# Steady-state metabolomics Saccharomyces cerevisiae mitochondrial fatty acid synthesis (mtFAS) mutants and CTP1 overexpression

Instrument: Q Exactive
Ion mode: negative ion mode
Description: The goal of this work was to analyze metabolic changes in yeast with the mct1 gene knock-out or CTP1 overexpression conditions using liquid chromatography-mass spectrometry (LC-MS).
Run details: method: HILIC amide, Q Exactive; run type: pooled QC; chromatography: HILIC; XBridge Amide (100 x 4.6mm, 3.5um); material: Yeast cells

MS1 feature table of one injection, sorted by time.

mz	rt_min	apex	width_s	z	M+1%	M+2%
111.009	8.59	3.4e6	8	-	-	-
83.025	8.59	2.8e6	2	-	-	-
147.030	8.59	2.8e6	5	-	-	-
111.020	8.59	2.5e6	2	-	-	-
126.020	8.59	2.4e6	2	-	-	-
96.009	8.59	2.3e6	1	-	-	-
137.036	8.59	2.0e6	2	-	-	-
173.009	8.59	2.0e6	2	-	-	-
114.020	8.59	2.0e6	2	-	-	-
115.004	8.60	2.7e6	1	-	-	-
127.004	8.60	2.2e6	1	-	-	-
205.083	8.61	8.1e6	9	-	-	-
164.072	8.61	7.9e6	3	-	-	-
174.077	8.61	6.7e6	4	-	-	-
161.057	8.61	2.5e6	3	-	-	-
179.063	8.61	2.2e6	6	-	-	-
95.014	8.61	1.2e7	3	-	-	-
220.065	8.63	2.4e6	3	-	-	-
195.051	8.64	5.6e6	2	-	-	-
83.014	8.65	4.2e6	1	-	-	-
127.004	8.66	2.1e6	7	-	-	-
111.009	8.66	2.0e6	3	-	-	-
424.031	8.67	5.9e6	5	-	-	-
95.014	8.68	8.1e6	1	-	-	-
106.041	8.68	7.3e6	1	-	-	-
130.041	8.68	2.7e6	1	-	-	-
132.057	8.68	2.7e6	1	-	-	-
120.057	8.68	2.3e6	1	-	-	-
188.093	8.69	4.0e6	4	1	10	-
131.046	8.69	3.9e6	4	1	6	-
232.094	8.69	2.8e6	9	-	-	-
270.146	8.69	2.3e6	3	-	-	-
255.054	8.69	2.3e6	9	-	-	-
278.124	8.70	2.7e6	2	-	-	-
95.014	8.70	5.8e6	3	-	-	-
106.041	8.72	2.7e6	2	-	-	-
83.014	8.72	2.6e6	2	-	-	-
189.088	8.72	2.7e6	5	1	8	-
71.016	8.72	2.6e6	1	-	-	-
290.088	8.73	6.3e6	8	-	-	-
200.057	8.73	3.7e6	6	1	10	-
159.078	8.73	1.9e6	5	-	-	-
85.030	8.73	1.1e7	2	-	-	-
98.025	8.73	3.7e6	2	-	-	-
217.003	8.73	3.2e6	6	-	-	-
111.020	8.73	2.1e6	2	-	-	-
87.009	8.76	6.0e6	2	-	-	-
85.030	8.76	8.1e6	2	-	-	-
106.041	8.78	6.8e6	1	1	6	-
109.041	8.78	2.1e6	1	-	-	-
85.004	8.78	2.6e6	30	-	-	-
278.981	8.80	2.4e6	5	-	-	-
132.868	8.80	2.0e6	1	-	-	-
71.014	8.81	8.7e6	3	-	-	-
71.014	8.82	8.5e6	1	-	-	-
106.041	8.82	7.7e6	1	-	-	-
130.041	8.82	2.9e6	1	-	-	-
120.057	8.82	2.2e6	1	-	-	-
132.057	8.82	2.2e6	1	-	-	-
89.025	8.83	4.0e6	1	-	-	-
106.041	8.87	9.7e6	1	1	6	-
130.041	8.87	3.5e6	1	-	-	-
132.057	8.87	3.0e6	1	-	-	-
120.057	8.87	2.9e6	1	-	-	-
91.030	8.87	2.1e6	1	-	-	-
134.036	8.87	2.1e6	1	-	-	-
171.068	8.87	2.0e6	1	-	-	-
157.052	8.87	2.0e6	1	-	-	-
366.109	8.89	6.4e6	2	-	-	-
215.033	8.89	4.3e6	2	-	-	-
109.041	8.91	2.0e6	2	-	-	-
71.014	8.93	4.5e6	1	-	-	-
73.029	8.93	4.2e6	2	-	-	-
106.041	8.99	1.0e7	1	1	5	-
109.041	8.99	3.5e6	1	-	-	-
83.025	8.99	2.6e6	1	-	-	-
91.030	8.99	2.6e6	1	-	-	-
132.057	8.99	2.2e6	1	-	-	-
73.029	9.01	7.1e6	2	-	-	-
99.009	9.01	2.7e6	4	-	-	-
106.041	9.02	7.6e6	1	-	-	-
130.041	9.02	2.9e6	1	-	-	-
132.057	9.02	2.4e6	1	-	-	-
120.057	9.02	2.3e6	1	-	-	-
83.025	9.06	2.3e6	1	-	-	-
109.041	9.06	2.1e6	1	-	-	-
73.029	9.10	5.6e6	7	-	-	-
89.025	9.13	3.3e6	6	-	-	-
134.895	9.14	3.9e6	7	-	-	-
290.088	9.15	1.0e7	17	1	13	-
106.041	9.19	9.9e6	1	1	6	-
109.041	9.19	3.5e6	1	1	7	-
83.025	9.19	2.8e6	1	-	-	-
91.030	9.19	2.5e6	1	-	-	-
98.025	9.19	2.4e6	4	-	-	-
73.029	9.21	4.7e6	1	-	-	-
178.051	9.22	5.5e6	5	-	-	-
334.070	9.22	5.0e6	5	1	15	32
106.041	9.22	4.3e6	1	1	5	-
361.089	9.23	4.2e6	5	-	-	-
109.041	9.30	3.5e6	1	-	-	-
91.030	9.30	3.1e6	1	-	-	-
83.025	9.30	2.9e6	1	-	-	-
132.057	9.30	2.3e6	1	-	-	-
113.025	9.31	2.1e6	14	-	-	-
586.096	9.33	2.5e6	6	-	-	-
109.041	9.35	5.5e6	1	1	5	-
91.030	9.35	4.9e6	1	-	-	-
83.025	9.35	4.6e6	1	-	-	-
132.057	9.35	3.8e6	1	-	-	-
130.041	9.35	3.3e6	1	-	-	-
98.025	9.35	2.7e6	1	-	-	-
120.057	9.35	2.5e6	1	-	-	-
134.036	9.35	2.4e6	1	-	-	-
148.052	9.35	2.3e6	1	-	-	-
145.052	9.35	2.2e6	1	-	-	-
122.036	9.35	2.2e6	1	-	-	-
105.046	9.35	2.1e6	1	-	-	-
118.041	9.35	2.1e6	1	-	-	-
124.052	9.35	2.0e6	1	-	-	-
106.041	9.42	8.7e6	1	1	5	-
91.030	9.42	2.0e6	1	-	-	-
586.096	9.43	2.5e6	8	-	-	-
73.029	9.44	6.2e6	2	1	4	-
99.009	9.44	2.0e6	11	-	-	-
130.041	9.45	2.1e6	1	-	-	-
106.041	9.47	5.9e6	2	1	6	-
109.041	9.47	2.4e6	1	-	-	-
106.041	9.51	5.4e6	2	1	6	-
109.041	9.51	3.1e6	1	1	5	-
98.025	9.51	2.5e6	1	-	-	-
83.025	9.51	2.4e6	1	-	-	-
91.030	9.51	2.0e6	1	-	-	-
106.041	9.55	5.8e6	1	1	5	-
109.041	9.56	2.3e6	1	-	-	-
117.020	9.57	1.1e7	4	1	5	-
73.029	9.57	3.1e6	1	1	3	-
201.026	9.58	2.6e6	1	-	-	-
106.041	9.59	8.5e6	1	1	6	-
109.041	9.59	1.9e6	2	-	-	-
106.041	9.63	8.0e6	2	1	6	-
109.041	9.63	2.9e6	1	1	5	-
83.025	9.63	2.6e6	1	-	-	-
91.030	9.63	2.2e6	1	-	-	-
85.004	9.69	2.4e6	26	1	3	-
175.061	9.70	2.6e6	4	-	-	-
106.041	9.73	4.4e6	1	-	-	-
117.020	9.74	4.7e6	2	-	-	-
106.041	9.78	7.6e6	1	1	5	-
109.041	9.78	2.3e6	1	-	-	-
298.093	9.79	8.2e6	2	1	15	-
134.061	9.79	2.1e6	4	1	9	-
134.895	9.79	1.0e7	2	-	-	-
116.929	9.79	7.3e6	4	-	-	-
175.061	9.79	4.1e6	2	1	8	-
136.892	9.79	3.3e6	2	-	-	-
109.041	9.82	4.1e6	1	-	-	-
83.025	9.82	3.2e6	1	-	-	-
91.030	9.82	3.1e6	1	-	-	-
132.057	9.82	2.5e6	1	-	-	-
98.025	9.82	2.3e6	1	-	-	-
134.036	9.82	2.3e6	1	-	-	-
130.041	9.82	2.1e6	1	-	-	-
122.036	9.82	2.0e6	1	-	-	-
106.041	9.84	3.1e6	2	-	-	-
147.030	9.84	2.4e6	8	-	-	-
129.020	9.87	2.2e6	8	-	-	-
106.041	9.96	1.2e7	1	1	5	-
109.041	9.96	3.6e6	1	-	-	-
83.025	9.96	2.6e6	1	-	-	-
91.030	9.96	2.4e6	1	-	-	-
98.025	9.96	2.2e6	1	-	-	-
88.041	9.97	1.2e7	1	-	-	-
88.041	9.99	1.1e7	4	-	-	-
147.030	9.99	2.3e6	6	-	-	-
85.004	10.03	2.2e6	7	1	3	-
85.005	10.07	2.2e6	2	-	-	-
74.025	10.09	6.5e6	2	1	2	-
175.061	10.09	2.2e6	8	-	-	-
259.091	10.09	5.4e6	10	-	-	-
72.009	10.09	3.5e6	4	-	-	-
293.029	10.13	2.9e6	9	1	9	-
74.025	10.16	6.8e6	9	-	-	-
203.029	10.16	5.4e6	11	1	5	1
106.041	10.17	4.4e6	1	1	6	-
758.047	10.23	2.0e6	2	1	40	18
106.041	10.26	3.1e6	2	1	7	-
74.025	10.29	4.3e6	1	-	-	-
287.054	10.29	2.4e6	7	-	-	-
146.966	10.29	2.1e6	2	-	-	-
146.966	10.45	2.0e6	9	-	-	-
106.041	10.48	3.1e6	2	-	-	-
74.025	10.55	1.1e7	11	-	-	-
377.086	10.60	4.1e6	7	1	13	31
134.895	10.61	1.0e7	4	-	-	-
136.892	10.61	3.1e6	4	-	-	-
175.061	10.62	3.7e6	10	1	8	-
404.104	10.62	7.5e6	5	1	13	4
194.906	10.64	3.9e6	5	-	-	-
164.039	10.64	2.6e6	8	1	11	-
